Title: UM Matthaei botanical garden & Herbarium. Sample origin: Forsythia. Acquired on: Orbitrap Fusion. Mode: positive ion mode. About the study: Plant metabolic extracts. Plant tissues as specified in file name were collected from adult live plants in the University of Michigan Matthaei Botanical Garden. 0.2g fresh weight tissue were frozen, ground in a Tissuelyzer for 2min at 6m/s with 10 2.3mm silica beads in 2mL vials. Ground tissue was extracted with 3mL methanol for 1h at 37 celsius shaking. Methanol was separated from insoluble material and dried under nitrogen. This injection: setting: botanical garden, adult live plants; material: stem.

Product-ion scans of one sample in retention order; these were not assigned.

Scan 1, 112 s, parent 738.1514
-----
275.9927 (100)
396.0358 (28)
233.9825 (18)
294.0051 (16)
334.7970 (15)
303.9885 (14)
334.7618 (12)
456.0540 (10)
654.8630 (8)
358.8274 (8)
82.9193 (8)
178.8851 (7)
51.9230 (5)
-----

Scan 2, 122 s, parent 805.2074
-----
327.0390 (100)
369.0504 (49)
429.0714 (39)
447.0803 (31)
345.0497 (20)
309.0296 (18)
387.0596 (9)
805.1984 (7)
158.9970 (6)
625.1418 (6)
177.0073 (5)
349.0721 (5)
357.0508 (5)
691.5355 (4)
620.8057 (3)
219.0194 (3)
60.9938 (3)
60.9969 (2)
-----

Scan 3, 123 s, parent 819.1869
-----
327.0391 (100)
369.0493 (54)
447.0811 (39)
429.0707 (32)
345.0500 (25)
309.0283 (13)
387.0589 (12)
425.0289 (5)
220.8149 (5)
158.9967 (4)
180.8679 (4)
120.0523 (4)
223.8072 (4)
264.0368 (4)
216.2358 (4)
-----

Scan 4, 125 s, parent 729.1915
-----
327.0389 (100)
369.0489 (43)
429.0702 (31)
447.0801 (26)
345.0495 (17)
309.0295 (12)
387.0604 (10)
334.7676 (10)
158.9972 (9)
334.7321 (8)
219.0161 (6)
511.0036 (5)
-----

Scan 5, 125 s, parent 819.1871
-----
327.0389 (100)
369.0492 (39)
447.0786 (33)
429.0700 (31)
345.0504 (21)
309.0282 (18)
387.0610 (13)
68.0148 (7)
144.0600 (6)
167.0833 (6)
69.0814 (5)
-----

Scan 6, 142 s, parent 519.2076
-----
343.1021 (100)
361.1130 (13)
331.1015 (12)
379.1230 (11)
299.0631 (8)
325.0913 (6)
221.0288 (5)
334.7722 (3)
167.0553 (3)
334.7297 (3)
344.9756 (2)
313.0919 (2)
-----

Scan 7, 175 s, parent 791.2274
-----
791.2278 (100)
355.0698 (35)
611.1656 (21)
415.0916 (16)
313.0592 (15)
671.1864 (11)
433.1021 (10)
373.0800 (7)
331.0705 (6)
295.0503 (5)
343.0700 (3)
271.0488 (3)
541.1605 (2)
289.0603 (2)
475.1130 (2)
325.0589 (2)
287.0457 (1)
701.1969 (1)
-----

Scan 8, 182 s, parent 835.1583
-----
427.0323 (100)
357.0270 (61)
383.0415 (50)
401.0533 (45)
445.0418 (34)
379.0287 (27)
334.7552 (26)
378.0253 (25)
334.8118 (11)
334.7948 (11)
275.9914 (11)
361.0014 (11)
670.1193 (9)
672.2173 (9)
82.9273 (7)
62.9883 (5)
-----

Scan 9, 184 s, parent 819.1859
-----
327.0387 (100)
369.0493 (48)
429.0703 (46)
447.0814 (37)
345.0494 (20)
309.0284 (15)
387.0595 (14)
158.9965 (10)
219.0186 (5)
613.1445 (4)
177.0073 (3)
819.1844 (3)
303.0389 (3)
85.0287 (2)
265.0383 (2)
489.0893 (2)
-----

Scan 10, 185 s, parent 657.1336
-----
327.0387 (100)
369.0498 (47)
429.0701 (31)
345.0490 (29)
447.0804 (28)
309.0281 (18)
387.0585 (13)
334.7439 (7)
613.1425 (7)
158.9975 (6)
177.0073 (6)
334.7789 (4)
362.7857 (3)
219.0170 (3)
208.9937 (3)
82.9078 (3)
230.2005 (3)
202.1813 (3)
-----

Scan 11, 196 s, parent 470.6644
-----
320.1017 (100)
121.0651 (83)
339.0749 (33)
251.0678 (27)
179.0465 (22)
357.0856 (20)
399.0962 (16)
321.1046 (8)
163.0389 (8)
122.0684 (7)
340.0788 (6)
230.0626 (4)
358.0880 (4)
170.0414 (4)
400.0992 (4)
85.0290 (3)
335.0952 (2)
-----

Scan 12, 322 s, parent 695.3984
-----
695.3976 (100)
533.1810 (24)
532.3388 (19)
297.0759 (8)
533.3406 (7)
151.0757 (5)
491.1672 (4)
137.0591 (4)
163.0391 (3)
515.1631 (3)
141.1530 (3)
80.0091 (3)
87.8857 (2)
55.0753 (2)
58.8950 (2)
-----

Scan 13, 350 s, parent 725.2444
-----
297.0758 (100)
533.1805 (97)
515.1705 (25)
151.0755 (18)
163.0391 (16)
177.0913 (11)
497.1610 (8)
435.2715 (7)
237.1120 (6)
568.4810 (6)
151.8521 (5)
116.0273 (5)
92.9614 (4)
-----

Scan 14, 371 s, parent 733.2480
-----
733.2465 (100)
334.8835 (17)
334.8424 (17)
395.1439 (8)
498.0781 (7)
334.9610 (6)
343.0541 (6)
531.4259 (6)
95.8890 (5)
168.9262 (5)
95.0344 (5)
-----

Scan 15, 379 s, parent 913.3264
-----
913.3256 (100)
751.2753 (35)
334.8710 (13)
334.8334 (4)
746.2635 (4)
366.2116 (4)
357.7713 (3)
334.9428 (3)
-----

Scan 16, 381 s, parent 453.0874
-----
430.0712 (100)
313.0158 (91)
360.0291 (44)
412.0597 (10)
453.0858 (8)
346.0495 (7)
330.0180 (6)
397.0362 (5)
201.1635 (5)
407.3306 (4)
297.9928 (4)
415.0486 (4)
189.1633 (3)
219.1746 (3)
109.1018 (3)
187.1478 (2)
95.0859 (2)
213.1652 (2)
-----

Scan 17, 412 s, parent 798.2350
-----
427.0841 (100)
798.2335 (77)
563.1356 (55)
548.1142 (32)
430.0692 (24)
445.0959 (18)
783.2055 (17)
444.0874 (11)
426.1587 (7)
429.0629 (6)
313.0154 (6)
148.8232 (3)
-----

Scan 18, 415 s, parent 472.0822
-----
236.9845 (100)
100.1125 (22)
472.0785 (16)
334.9261 (8)
236.9605 (6)
254.9950 (6)
334.9681 (5)
194.9749 (4)
217.8077 (4)
102.9915 (3)
105.0937 (3)
109.0031 (3)
-----

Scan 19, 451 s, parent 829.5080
-----
703.4031 (100)
519.2932 (63)
783.4666 (57)
743.4344 (52)
829.5057 (40)
701.4215 (18)
811.4919 (15)
591.3154 (14)
741.4540 (13)
759.4650 (12)
315.1063 (8)
359.2917 (7)
649.3889 (7)
373.3904 (7)
135.9544 (6)
57.9027 (5)
-----

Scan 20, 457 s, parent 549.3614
-----
177.0884 (100)
207.0990 (95)
253.1409 (77)
223.1303 (46)
163.0727 (34)
239.1252 (27)
269.1361 (15)
283.1513 (14)
193.1195 (13)
315.1782 (13)
209.1147 (11)
179.1042 (9)
369.2234 (5)
131.1071 (5)
251.1253 (4)
325.1976 (3)
59.0500 (3)
285.1660 (2)
-----

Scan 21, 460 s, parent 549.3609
-----
177.0885 (100)
207.0991 (97)
253.1407 (78)
223.1302 (48)
163.0727 (37)
239.1254 (26)
269.1362 (21)
209.1151 (12)
179.1039 (12)
315.1777 (11)
193.1199 (11)
283.1514 (11)
369.2249 (7)
251.1253 (6)
131.1069 (5)
133.1012 (4)
59.0499 (4)
109.1010 (3)
-----

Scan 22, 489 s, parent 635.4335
-----
177.0884 (100)
223.1302 (87)
207.0990 (41)
193.1197 (39)
253.1405 (35)
179.1040 (31)
163.0727 (21)
239.1251 (17)
209.1148 (8)
131.1070 (8)
325.1987 (5)
255.1566 (5)
59.0500 (5)
269.1718 (4)
293.1725 (4)
369.2256 (4)
251.1252 (4)
267.1570 (3)
-----

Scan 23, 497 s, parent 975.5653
-----
975.5648 (100)
681.3456 (14)
697.3412 (10)
813.5106 (3)
519.2913 (2)
347.0943 (1)
535.2905 (1)
405.1354 (1)
-----

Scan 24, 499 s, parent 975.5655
-----
975.5647 (100)
681.3458 (13)
697.3406 (10)
813.5117 (3)
535.2871 (1)
519.2932 (1)
347.0944 (1)
405.1344 (1)
-----

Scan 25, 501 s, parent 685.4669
-----
685.4651 (100)
465.2829 (22)
351.2143 (19)
407.2406 (7)
335.2197 (6)
391.2462 (4)
463.2671 (2)
333.2024 (2)
335.2586 (2)
331.2637 (2)
389.2291 (1)
373.2364 (1)
563.3488 (1)
317.2085 (1)
81.0704 (1)
349.2007 (1)
109.1013 (1)
537.0150 (1)
-----

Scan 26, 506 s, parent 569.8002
-----
430.1855 (100)
430.6872 (61)
431.1883 (10)
349.1588 (9)
569.7996 (8)
263.0602 (6)
300.0784 (6)
349.6609 (4)
370.1642 (3)
400.1751 (3)
219.0519 (2)
-----

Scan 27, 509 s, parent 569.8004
-----
430.1857 (100)
430.6874 (60)
569.7998 (11)
431.1902 (10)
263.0594 (8)
349.1591 (7)
300.0782 (5)
349.6605 (4)
370.1650 (4)
370.6678 (3)
210.0480 (2)
219.0517 (2)
400.1724 (2)
423.0847 (2)
-----
